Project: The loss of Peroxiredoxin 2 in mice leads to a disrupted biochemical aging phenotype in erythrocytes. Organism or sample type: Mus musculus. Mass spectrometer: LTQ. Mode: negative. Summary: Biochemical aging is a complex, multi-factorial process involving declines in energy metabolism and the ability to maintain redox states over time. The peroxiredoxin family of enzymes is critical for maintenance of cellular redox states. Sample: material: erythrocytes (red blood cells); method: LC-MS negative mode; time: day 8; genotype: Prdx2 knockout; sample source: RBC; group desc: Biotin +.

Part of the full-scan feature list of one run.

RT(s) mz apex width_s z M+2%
148 126.2 1.2e4 2 - -
148 298.5 1.5e3 11 - -
149 272.1 4.9e3 3 - -
149 125.1 3.9e3 3 - -
149 315.7 2.1e3 6 - -
149 367.5 1.5e3 3 - -
149 237.1 2.4e3 7 - -
149 273.1 1.7e3 9 - -
150 350.6 1.6e3 9 - -
150 216.1 1.5e3 6 - -
150 246.1 1.5e3 6 - -
151 450.8 1.3e3 3 - -
151 427.2 5.9e3 2 1 -
152 329.5 1.4e3 5 - -
152 148.2 7.9e3 2 - -
152 156.5 3.7e3 4 - -
153 372.3 1.7e3 8 - -
153 252.2 1.4e3 8 - -
153 418.2 1.4e3 10 - -
153 268.3 1.3e3 10 - -
154 280.3 1.4e3 16 - -
154 303.3 1.3e3 4 - -
154 296.2 1.3e3 3 - -
154 228.3 3.6e3 8 - -
154 356.9 2.1e3 5 - -
155 343.9 1.8e3 4 - -
155 250.4 3.2e3 2 - -
156 280.7 1.7e3 4 - -
156 156.2 1.4e3 6 - -
156 170.2 3.9e3 5 - -
156 372.7 2.1e3 4 - -
156 278.3 1.5e3 4 - -
157 389.0 3.2e3 2 1 -
157 266.5 1.6e3 5 - -
157 240.2 1.5e3 5 - -
157 400.8 1.5e3 5 - -
157 313.1 1.5e3 16 - -
157 328.7 2.6e3 19 - -
158 194.2 4.0e3 3 - -
158 417.1 1.7e3 4 - -
159 418.5 1.6e3 5 - -
159 236.3 1.5e3 5 - -
159 597.7 1.4e3 1 - -
159 278.3 1.5e3 10 - -
160 225.1 3.0e3 3 - -
160 287.1 2.7e3 2 - -
160 326.6 1.6e3 16 - -
161 471.3 5.8e3 2 1 8
161 267.0 2.5e3 12 - -
161 301.1 1.7e3 3 - -
161 250.8 4.1e3 18 - -
162 187.1 9.6e3 2 - -
162 248.3 2.3e3 2 - -
162 302.3 1.4e3 9 - -
162 460.3 2.5e3 5 - -
162 120.3 2.2e3 4 - -
162 259.9 1.6e3 4 - -
163 367.1 3.9e3 5 1 -
163 367.3 2.7e3 4 1 -
163 461.2 1.3e3 13 - -
164 369.1 1.6e3 4 - -
164 203.0 5.5e3 5 - -
164 238.1 4.5e3 3 - -
164 300.6 2.1e3 3 - -
164 312.4 1.8e3 19 - -
165 350.6 1.8e3 7 - -
165 303.1 1.6e3 3 - -
165 309.4 1.5e3 2 - -
165 177.2 1.0e4 2 - -
165 252.1 1.7e3 5 - -
166 334.6 2.3e3 16 - -
166 228.9 9.8e3 27 - -
166 312.9 1.8e3 3 - -
166 250.3 1.8e3 11 - -
167 191.2 3.4e3 3 - -
167 242.4 2.5e3 5 - -
167 344.7 1.5e3 8 - -
167 244.6 3.0e3 3 - -
167 404.5 1.3e3 1 - -
168 300.2 2.1e3 4 - -
169 515.3 7.0e3 2 1 12
169 413.3 4.5e3 2 1 17
169 266.5 1.5e3 3 - -
169 363.5 1.5e3 5 - -
169 156.4 4.1e3 5 - -
170 378.8 1.4e3 3 - -
170 350.5 1.7e3 5 - -
170 316.6 4.0e3 14 - -
170 312.4 2.1e3 4 - -
170 265.2 1.4e3 4 - -
171 363.2 2.0e3 7 - -
171 498.9 1.4e3 3 - -
171 372.6 2.4e3 6 - -
171 417.1 1.6e3 5 - -
172 228.3 3.9e3 4 - -
172 272.3 1.7e3 3 - -
172 314.6 1.4e3 4 - -
172 392.6 1.3e3 4 - -
172 284.3 3.9e3 17 - -
172 270.2 3.9e3 3 - -
172 285.2 3.1e3 3 - -
172 365.3 2.0e3 3 - -
173 223.0 9.0e3 2 1 -
173 144.3 4.8e3 3 - -
173 296.0 2.5e3 2 - -
173 142.3 2.4e3 3 - -
173 620.2 1.4e3 5 - -
173 321.6 1.4e3 5 - -
173 437.0 1.4e3 3 - -
173 640.0 3.7e3 2 1 -
173 818.9 3.3e3 2 1 -
173 494.9 2.7e3 3 1 -
173 286.8 2.0e3 4 - -
173 824.0 1.8e3 2 - -
174 234.0 1.1e4 2 1 -
174 282.0 1.0e4 4 - -
174 236.1 6.1e3 2 - -
174 210.0 3.9e3 2 - -
174 821.0 3.4e3 2 1 -
174 333.5 2.3e3 18 - -
174 237.9 2.2e3 3 - -
174 345.1 1.8e3 5 - -
174 385.2 1.8e3 3 - -
174 325.2 1.7e3 8 - -
174 377.7 1.6e3 2 - -
174 621.1 1.6e3 3 - -
174 300.0 1.5e3 3 - -
174 286.0 1.5e3 2 - -
174 248.1 1.5e3 3 - -
174 440.9 1.4e3 3 - -
174 380.0 1.4e3 4 - -
174 497.5 1.3e3 7 - -
174 261.7 1.2e4 2 - -
174 421.1 9.9e3 3 1 -
174 243.2 7.7e3 2 - -
174 258.2 5.2e3 4 - -
174 233.3 3.6e3 2 - -
174 423.1 3.0e3 2 - -
174 322.8 2.4e3 2 - -
174 338.3 2.2e3 3 - -
174 301.1 2.0e3 11 - -
174 311.3 1.9e3 3 - -
175 178.1 1.1e4 3 - -
175 293.9 2.0e3 3 - -
175 435.1 1.3e3 5 - -
175 642.0 3.0e3 4 1 -
175 295.2 2.9e3 14 - -
175 341.2 2.0e3 2 1 -
175 204.2 1.5e3 13 - -
175 864.9 1.4e3 4 - -
175 411.1 1.3e3 4 - -
176 413.3 3.4e3 2 1 18
176 504.5 1.4e3 3 - -
176 559.4 6.1e3 2 1 -
176 365.7 3.7e3 4 - -
176 502.6 2.0e3 2 - -
177 297.2 6.3e3 3 1 -
177 220.2 1.6e3 4 - -
177 373.8 1.5e3 7 - -
177 367.6 1.4e3 5 - -
177 286.5 1.5e3 5 - -
177 387.7 1.5e3 2 - -
177 381.6 1.5e3 4 - -
177 329.0 2.4e3 7 - -
177 326.7 1.6e3 2 - -
178 189.1 3.2e3 8 - -
178 442.4 1.3e3 5 - -
179 418.4 1.5e3 6 - -
180 368.9 1.4e3 6 - -
180 616.7 1.3e3 3 - -
181 268.3 2.1e3 8 - -
181 456.7 1.3e3 4 - -
182 300.3 1.9e3 2 - -
182 315.1 1.5e3 7 - -
182 267.2 2.7e3 19 - -
182 603.5 4.1e3 2 1 -
182 356.6 2.0e3 5 - -
182 556.3 1.7e3 2 1 -
182 365.3 1.5e3 5 - -
183 602.9 1.4e3 3 - -
183 266.5 2.3e3 5 - -
183 252.3 1.8e3 10 - -
183 222.3 1.8e3 6 - -
183 272.5 1.5e3 11 - -
183 374.7 1.5e3 3 - -
184 311.2 6.1e3 3 - -
184 312.4 2.7e3 7 - -
184 373.3 1.8e3 9 - -
184 313.2 1.5e3 3 - -
184 350.7 2.3e3 3 - -
184 287.0 2.2e3 4 - -
184 326.5 2.1e3 2 - -
185 228.2 1.0e4 3 - -
185 287.7 3.9e3 2 - -
185 310.1 1.7e3 2 - -
185 386.7 1.4e3 3 - -
185 418.2 1.3e3 4 - -
185 385.1 4.3e3 2 - -
185 250.9 3.9e3 10 - -
185 334.6 2.7e3 10 - -
186 363.3 1.5e3 13 - -
186 439.3 1.5e3 3 - -
186 539.8 1.4e3 3 - -
186 156.4 3.7e3 5 - -
187 344.8 1.5e3 6 - -
187 328.8 3.3e3 17 - -
187 411.4 2.5e3 5 1 -
187 775.8 2.6e3 2 1 -
187 301.1 2.2e3 12 - -
187 365.4 1.7e3 11 - -
188 462.2 1.2e4 3 1 9
188 305.7 1.2e4 2 1 -
188 287.7 9.1e3 2 - -
188 289.8 9.0e3 2 1 -
188 509.0 8.6e3 2 1 -
188 511.0 6.6e3 2 1 -
188 303.0 4.4e3 3 - -
188 289.0 3.9e3 2 - -
188 326.9 2.7e3 6 - -
188 339.9 1.5e3 3 - -
188 258.3 1.3e3 7 - -
188 485.3 1.3e3 5 - -
188 303.2 5.1e3 4 - -
188 507.0 4.8e3 2 - -
188 302.2 2.7e3 4 - -
188 773.8 2.7e3 3 1 -
188 275.0 2.4e3 23 - -
188 194.3 2.3e3 6 - -
188 278.1 1.8e3 2 - -
188 344.1 1.3e3 7 - -
189 325.9 5.8e3 4 - -
189 305.1 4.8e3 4 - -
189 327.9 4.8e3 4 - -
189 647.5 3.8e3 2 1 -
189 339.3 1.8e3 3 - -
189 385.1 5.5e3 2 1 -
189 280.2 2.0e3 4 - -
189 592.6 1.6e3 2 - -
190 411.7 2.5e3 6 - -
190 409.7 1.7e3 4 - -
191 156.2 1.9e3 5 - -
191 331.2 1.3e3 4 - -
191 314.9 2.2e3 5 - -
191 330.1 1.9e3 8 - -
191 462.2 8.9e3 2 1 17
192 144.3 6.2e3 10 - -
192 372.8 2.7e3 7 - -
192 268.6 2.0e3 3 - -
192 252.1 1.4e3 4 - -
192 516.2 1.4e3 6 - -
192 494.4 1.3e3 5 - -
193 300.8 2.2e3 7 - -
193 327.4 1.3e3 5 - -
193 267.1 2.8e3 35 - -
193 299.3 2.1e3 9 - -
193 344.6 1.7e3 5 - -
193 287.1 1.3e3 8 - -
194 691.5 3.0e3 2 1 -
194 440.3 1.8e3 6 - -
194 418.6 1.5e3 6 - -
194 309.1 1.3e3 2 - -
194 385.0 3.0e3 2 - -
194 401.0 1.4e3 4 1 -
194 274.3 1.4e3 4 - -
194 524.0 1.3e3 4 - -
195 417.8 1.8e3 9 - -
195 331.6 1.7e3 3 - -
195 433.9 1.6e3 8 - -
195 362.5 1.4e3 4 - -
195 196.1 2.5e3 18 - -
195 293.2 1.6e3 6 - -
195 400.7 1.6e3 5 1 -
195 220.3 1.6e3 8 - -
195 456.3 1.5e3 5 - -
196 197.1 6.7e3 4 - -
196 291.0 2.2e3 3 - -
196 404.7 1.3e3 5 - -
196 202.3 4.4e3 5 - -
196 399.2 2.0e3 3 - -
196 314.3 1.4e3 5 - -
196 491.3 1.3e3 1 - -
197 398.5 1.8e3 3 - -
197 309.3 1.7e3 9 - -
197 251.0 4.8e3 8 - -
197 240.1 3.7e3 2 - -
197 350.6 2.2e3 10 - -
197 204.3 1.6e3 7 - -
197 324.7 1.6e3 5 - -
197 432.7 1.5e3 10 - -
197 304.9 1.3e3 4 - -
198 128.2 1.7e3 15 - -
198 216.2 1.4e3 8 - -
198 635.2 1.3e3 3 - -
198 217.1 3.0e3 5 - -
198 526.1 1.7e3 4 1 -
199 266.4 1.8e3 4 - -
199 360.9 2.4e3 3 - -
199 735.5 2.0e3 2 - -
199 478.7 1.5e3 4 - -
200 363.1 1.5e3 9 - -
200 482.4 1.3e3 9 - -
200 356.8 2.5e3 6 - -
201 331.0 4.0e3 3 - -
201 328.2 2.2e3 3 - -
201 329.4 1.9e3 8 - -
201 226.1 1.5e3 15 - -
201 413.8 1.3e3 6 - -
201 208.1 6.7e3 2 - -
201 286.5 2.3e3 15 - -
201 373.3 1.7e3 4 - -
201 303.3 1.5e3 6 - -
201 456.0 1.4e3 5 - -
201 274.2 1.5e3 7 - -
201 401.9 1.4e3 2 - -
202 252.0 8.1e3 2 - -
202 142.3 4.6e3 3 - -
202 431.6 1.3e3 5 - -
202 326.5 1.7e3 4 - -
202 429.6 1.6e3 5 - -
202 430.2 1.6e3 3 - -
203 401.0 2.1e3 10 - -
203 343.1 1.9e3 10 - -
203 349.9 1.7e3 3 - -
203 451.3 1.7e3 2 - -
203 373.9 1.6e3 7 - -
203 371.8 1.5e3 3 - -
203 237.1 1.8e3 9 - -
203 379.6 1.3e3 11 - -
204 208.1 6.1e3 2 - -
204 396.1 1.7e3 3 - -
204 354.8 1.5e3 5 - -
204 313.2 4.7e3 3 1 -
204 434.4 1.8e3 11 - -
204 429.1 1.5e3 4 - -
205 312.9 6.0e3 4 - -
205 250.3 3.1e3 4 - -
205 417.0 1.6e3 11 - -
205 327.3 1.5e3 4 - -
205 300.3 1.5e3 11 - -
205 454.1 1.9e3 2 - -
205 415.7 1.5e3 2 - -
206 432.2 8.6e3 2 1 -
206 373.1 2.4e3 5 - -
206 439.8 2.0e3 3 - -
206 238.2 1.6e3 3 - -
206 378.6 1.5e3 6 - -
206 525.9 1.9e3 2 - -
206 240.2 2.8e3 5 - -
206 156.2 1.8e3 3 - -
206 274.4 1.3e3 9 - -
207 286.7 2.1e3 5 - -
207 400.1 1.7e3 4 - -
207 386.6 1.5e3 5 - -
207 339.6 1.5e3 5 - -
207 479.6 1.4e3 8 - -
207 484.0 1.4e3 7 - -
207 456.4 2.3e3 3 1 -
207 414.4 1.5e3 2 - -
207 341.2 1.3e3 6 - -
208 154.2 2.9e3 7 - -
208 480.5 1.8e3 3 - -
208 496.4 1.4e3 5 - -
208 301.3 1.5e3 4 - -
208 384.9 1.3e3 3 - -
209 302.3 1.6e3 5 - -
209 329.8 1.4e3 4 - -
209 352.5 1.3e3 3 - -
209 442.7 1.7e3 5 - -
209 263.1 1.5e3 9 - -
210 441.4 2.0e3 5 - -
210 372.2 1.7e3 4 - -
210 491.9 1.4e3 5 - -
210 373.5 2.0e3 8 - -
210 462.9 1.6e3 4 1 -
210 472.6 1.5e3 2 - -
210 296.5 1.3e3 15 - -
211 194.2 2.5e3 6 - -
211 431.2 2.0e3 4 - -
211 559.4 1.4e3 8 - -
211 344.8 1.7e3 3 - -
211 378.5 1.7e3 3 - -
211 494.7 1.4e3 4 - -
211 426.6 1.3e3 7 - -
211 144.3 9.6e3 3 - -
211 313.0 3.9e3 3 - -
211 524.3 1.9e3 7 - -
211 399.1 1.3e3 4 - -
212 417.5 2.1e3 4 - -
212 396.5 2.0e3 8 - -
212 416.6 1.5e3 4 - -
212 481.5 1.4e3 3 - -
212 593.0 1.4e3 2 - -
212 477.9 1.3e3 4 - -
213 202.2 4.6e3 3 - -
213 325.5 1.8e3 7 - -
213 370.8 1.5e3 10 - -
213 454.3 1.3e3 3 - -
213 591.3 1.3e3 3 - -
213 443.4 1.8e3 4 - -
213 543.0 1.4e3 5 - -
